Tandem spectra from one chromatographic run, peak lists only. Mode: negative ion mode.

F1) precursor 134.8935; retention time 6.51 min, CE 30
134.893	84
107.035	5
99.924	2
93.027	2
92.024	100
75.007	2
65.013	3

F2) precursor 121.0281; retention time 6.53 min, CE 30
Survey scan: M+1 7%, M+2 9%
121.028	100
94.028	38
66.033	1
65.997	1
61.987	1

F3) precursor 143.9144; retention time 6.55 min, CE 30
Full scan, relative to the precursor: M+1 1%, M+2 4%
143.914	19
115.919	2
100.924	9
100.075	3
99.924	100
74.023	3

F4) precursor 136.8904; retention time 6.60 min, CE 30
136.890	58
109.003	14
108.044	6
99.924	4
94.028	7
93.044	16
93.033	100
92.049	5

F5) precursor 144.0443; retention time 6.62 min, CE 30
144.044	24
101.059	3
100.924	12
100.075	3
99.924	100
99.080	3
74.023	3

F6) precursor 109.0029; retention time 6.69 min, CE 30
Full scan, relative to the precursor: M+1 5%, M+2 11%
109.003	77
81.044	10
67.028	10
66.033	100
65.997	8

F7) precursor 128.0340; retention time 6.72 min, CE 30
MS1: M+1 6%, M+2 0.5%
128.034	100
101.023	1
85.028	3
84.044	1
83.049	1
82.028	3

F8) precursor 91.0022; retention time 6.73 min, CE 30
78.855	100

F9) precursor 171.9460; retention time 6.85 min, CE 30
171.946	6
128.107	8
115.919	7
99.924	2
74.023	100

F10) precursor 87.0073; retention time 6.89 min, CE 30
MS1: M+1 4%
87.007	100
59.012	13
51.932	2

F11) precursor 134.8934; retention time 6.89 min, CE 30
134.893	95
107.035	4
99.924	3
92.024	100
65.013	2

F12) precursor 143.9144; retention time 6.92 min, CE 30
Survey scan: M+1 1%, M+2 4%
143.914	19
100.925	7
100.075	3
99.924	100
74.023	2

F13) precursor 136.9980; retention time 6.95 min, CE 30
109.003	13
108.044	2
99.924	4
94.036	4
94.028	9
93.044	16
93.033	100
92.049	4
65.997	4

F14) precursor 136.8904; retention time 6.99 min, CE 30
136.891	65
109.003	17
108.044	4
99.924	4
94.028	6
93.044	15
93.033	100
92.049	6

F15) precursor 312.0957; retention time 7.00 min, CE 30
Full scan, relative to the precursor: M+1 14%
305.392	4
134.046	100
124.006	16
92.675	4
57.457	3

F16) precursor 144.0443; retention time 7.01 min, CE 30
144.044	57
101.060	3
100.924	11
100.075	4
99.924	100

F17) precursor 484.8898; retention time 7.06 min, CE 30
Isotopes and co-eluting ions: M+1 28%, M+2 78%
484.887	31
366.975	9
364.977	15
336.966	17
334.967	9
316.939	7
316.709	4
304.956	4
247.063	63
246.067	7
229.050	5
217.052	87
216.056	19
197.027	8
187.041	100
186.045	8
162.997	7
157.030	21
148.914	5
145.030	26
118.903	9
116.906	10
111.007	16
101.023	10
85.009	18
76.879	4

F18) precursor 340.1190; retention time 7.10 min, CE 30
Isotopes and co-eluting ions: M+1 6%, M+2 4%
61.987	100

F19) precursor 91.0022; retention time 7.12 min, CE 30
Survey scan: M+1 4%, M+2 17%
67.262	92
66.636	100
64.524	86

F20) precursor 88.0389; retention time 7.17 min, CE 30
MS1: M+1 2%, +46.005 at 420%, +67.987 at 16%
88.039	100
72.991	2
71.012	18
59.012	20

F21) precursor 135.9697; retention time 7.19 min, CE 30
135.970	54
109.003	15
108.044	10
99.924	9
94.028	2
93.033	86
93.027	14
92.049	15
92.024	100
80.964	2
65.997	2
65.013	4

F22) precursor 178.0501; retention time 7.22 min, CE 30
178.049	16
161.045	27
150.953	4
141.018	2
135.064	3
135.045	3
134.060	100
129.018	7
125.023	3
117.018	4
106.065	4
101.023	4
99.007	3
89.023	7
87.007	21
85.027	2
71.012	15
69.910	2
59.012	14

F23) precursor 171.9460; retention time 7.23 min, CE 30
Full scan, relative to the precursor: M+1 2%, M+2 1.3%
171.946	90
154.946	23
144.044	5
131.081	5
130.086	16
127.956	3
127.111	3
127.075	6
116.919	7
115.919	100
111.080	6
110.096	2
99.924	39
93.033	3
74.023	10

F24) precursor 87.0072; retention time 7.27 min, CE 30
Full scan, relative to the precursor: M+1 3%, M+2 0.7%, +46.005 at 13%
87.007	100
59.983	4
59.012	9

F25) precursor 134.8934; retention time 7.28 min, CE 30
134.893	100
107.035	4
99.924	3
92.024	84
75.007	2

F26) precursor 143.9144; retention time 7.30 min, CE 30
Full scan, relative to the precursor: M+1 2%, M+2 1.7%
143.914	20
100.924	8
100.075	4
99.924	100
74.023	2

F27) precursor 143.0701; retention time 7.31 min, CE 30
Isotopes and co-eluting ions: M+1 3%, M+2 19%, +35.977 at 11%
143.070	3
100.076	2
99.924	100

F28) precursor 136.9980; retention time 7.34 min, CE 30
109.003	16
108.044	2
99.924	4
95.024	2
94.028	9
93.044	15
93.033	100
92.049	4
92.024	2
65.997	4

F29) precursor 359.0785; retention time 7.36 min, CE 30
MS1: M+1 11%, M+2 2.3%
61.987	100

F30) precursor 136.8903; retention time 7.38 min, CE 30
136.890	85
109.003	17
108.044	4
94.028	8
93.044	16
93.033	100
92.049	6
65.997	2

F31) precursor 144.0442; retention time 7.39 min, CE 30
144.044	30
115.919	2
101.059	3
100.924	11
100.075	4
99.924	100
83.049	3
74.023	3

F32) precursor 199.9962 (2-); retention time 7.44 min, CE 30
360.554	4
320.037	27
308.005	3
266.720	4
236.964	4
216.182	3
199.996	79
183.002	17
164.975	4
160.519	15
160.017	66
156.101	19
155.106	6
143.126	4
121.028	19
119.048	5
98.179	3
79.956	100
72.007	5
66.519	3

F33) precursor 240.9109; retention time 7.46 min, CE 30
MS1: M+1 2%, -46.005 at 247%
160.075	15
95.000	82
93.028	12
87.019	100
58.888	11

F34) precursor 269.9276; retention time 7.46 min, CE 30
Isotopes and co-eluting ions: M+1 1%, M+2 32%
61.987	100

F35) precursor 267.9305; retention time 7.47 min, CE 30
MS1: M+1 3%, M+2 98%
61.987	100

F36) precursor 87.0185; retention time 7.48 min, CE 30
87.019	100
69.008	15
59.984	25
59.012	42

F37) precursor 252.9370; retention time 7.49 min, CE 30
186.187	8
165.032	8
155.007	9
153.030	12
152.026	100
127.012	13
125.015	99
87.019	61
81.021	7
59.012	6

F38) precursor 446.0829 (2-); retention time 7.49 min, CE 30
686.135	11
426.026	5
419.046	6
357.089	6
339.078	12
321.045	31
315.023	13
271.061	3
269.045	4
187.825	3
158.924	5
146.140	3
141.667	3
134.046	30
97.997	3
97.680	3
96.968	5
90.755	4
84.621	3
78.958	100
77.879	3
73.508	3
71.878	3
66.501	3

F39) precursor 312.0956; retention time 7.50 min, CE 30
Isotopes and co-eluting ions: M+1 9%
182.100	32
134.046	100
117.729	3
97.237	3
92.672	6
87.272	3
84.288	3
75.635	3
72.566	3
66.530	3

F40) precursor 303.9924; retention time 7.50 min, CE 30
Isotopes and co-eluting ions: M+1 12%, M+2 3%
257.986	7
252.257	5
202.050	25
199.160	5
174.055	29
172.941	6
158.060	39
156.921	11
144.044	7
116.927	48
116.919	6
115.920	74
100.924	6
99.924	100
96.026	6
72.991	37
65.981	5
63.064	4

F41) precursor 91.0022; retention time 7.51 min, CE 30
56.037	100

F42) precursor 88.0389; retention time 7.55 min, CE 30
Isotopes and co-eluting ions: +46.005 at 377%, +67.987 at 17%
88.039	100
72.991	2
71.012	21
59.012	18

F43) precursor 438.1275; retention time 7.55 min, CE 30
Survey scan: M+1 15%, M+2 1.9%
61.987	100

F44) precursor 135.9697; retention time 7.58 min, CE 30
135.970	60
109.003	13
108.044	13
99.924	6
94.028	6
93.044	12
93.033	85
93.027	11
92.049	13
92.024	100
80.964	7
65.997	3
65.013	6

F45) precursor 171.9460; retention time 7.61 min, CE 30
171.946	62
154.946	19
145.048	5
144.044	100
131.081	6
130.086	12
116.919	2
115.919	67
111.080	2
99.924	22
74.023	7

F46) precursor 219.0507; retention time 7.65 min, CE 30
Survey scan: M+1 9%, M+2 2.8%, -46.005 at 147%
175.112	12
172.957	43
154.945	11
146.081	46
106.974	11
88.043	15
88.039	100
64.075	12

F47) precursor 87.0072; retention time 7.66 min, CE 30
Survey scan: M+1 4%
87.007	100
71.903	2
59.012	15

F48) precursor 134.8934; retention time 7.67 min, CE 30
134.893	100
107.035	3
99.924	2
93.027	2
92.024	64
65.013	2

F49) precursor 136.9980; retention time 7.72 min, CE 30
109.003	20
108.044	2
99.924	4
94.036	2
94.028	9
93.033	100
92.049	4
65.997	4

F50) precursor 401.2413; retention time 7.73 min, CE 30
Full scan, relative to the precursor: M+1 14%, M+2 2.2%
61.987	100

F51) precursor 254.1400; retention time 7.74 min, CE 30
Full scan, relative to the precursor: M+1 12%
254.141	6
74.023	100

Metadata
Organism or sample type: Mus musculus
Mass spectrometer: Thermo Q Exactive Orbitrap
Treatment: sham surgery
Strain: C57BL/6
Time: day 21 after surgery
Method: negative mode
Material: kidney
Study: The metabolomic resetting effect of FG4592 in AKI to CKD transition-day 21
